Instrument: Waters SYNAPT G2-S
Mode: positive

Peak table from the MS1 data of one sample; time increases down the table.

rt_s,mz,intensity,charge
156,140.961,4.1e2,-
156,174.144,1.9e2,-
156,150.909,1.8e2,-
156,156.957,1.7e2,-
156,112.965,1.4e2,-
157,181.103,2.2e2,-
157,229.136,2.1e2,-
157,177.124,2.0e2,-
158,138.964,2.7e2,-
158,151.916,2.6e2,-
158,138.958,1.9e2,-
158,98.978,1.4e2,-
161,131.998,1.7e2,-
161,241.882,1.5e2,-
161,133.059,1.1e2,-
161,194.150,1.0e2,-
161,168.008,8.0e1,-
162,171.144,4.9e2,-
162,93.967,2.2e2,-
162,281.099,1.6e2,-
162,131.945,1.5e2,-
162,70.935,1.0e2,-
163,120.005,2.3e2,-
163,197.125,2.0e2,-
163,368.276,1.7e2,-
163,131.076,1.4e2,-
163,127.950,1.2e2,-
165,161.007,3.3e2,-
165,142.956,2.5e2,-
165,173.074,2.3e2,-
165,158.967,1.8e2,-
165,293.108,1.6e2,-
165,182.131,1.6e2,-
165,193.930,1.4e2,-
165,177.121,1.3e2,-
165,296.906,1.2e2,-
167,312.326,3.6e2,-
167,413.272,2.4e2,-
167,209.975,1.7e2,-
167,194.950,1.3e2,-
167,213.118,2.4e2,-
167,86.945,1.8e2,-
167,179.060,1.7e2,-
167,309.189,5.7e1,-
169,204.113,2.3e2,-
169,130.003,1.1e2,-
170,104.001,4.0e2,-
170,223.906,1.9e2,-
170,407.239,1.7e2,-
170,110.002,1.7e2,-
170,105.026,1.5e2,-
170,214.919,1.5e2,-
170,92.960,1.4e2,-
170,179.912,1.1e2,-
170,125.966,7.5e1,-
171,272.878,2.0e2,-
171,133.922,1.4e2,-
172,284.237,3.2e2,-
172,192.945,2.0e2,-
172,144.986,1.3e2,-
172,219.934,1.2e2,-
174,131.924,4.1e2,-
174,219.055,2.5e2,-
174,177.943,1.5e2,-
175,183.106,4.0e2,-
175,140.997,2.5e2,-
175,209.980,2.0e2,-
175,138.966,1.7e2,-
175,101.959,1.7e2,-
175,90.970,1.1e2,-
177,170.090,2.9e2,-
177,154.977,2.3e2,-
177,170.113,2.2e2,-
177,142.959,2.1e2,-
177,109.963,2.0e2,-
177,229.140,1.3e2,-
177,119.080,1.2e2,-
179,149.018,3.3e2,-
179,367.266,2.5e2,-
179,413.276,1.8e2,-
179,86.011,1.6e2,-
179,174.144,1.1e2,-
180,136.915,3.1e2,-
180,176.979,2.9e2,-
180,182.127,1.7e2,-
181,383.265,2.2e2,-
181,201.885,2.0e2,-
181,179.060,1.7e2,-
181,241.880,1.6e2,-
181,173.926,1.4e2,-
181,111.085,1.3e2,-
181,179.103,8.0e1,-
184,173.074,2.3e2,-
184,162.931,1.9e2,-
184,218.864,1.2e2,-
184,193.155,9.0e1,-
185,127.973,4.4e2,-
185,161.092,2.9e2,-
185,152.975,2.6e2,-
185,140.994,2.1e2,-
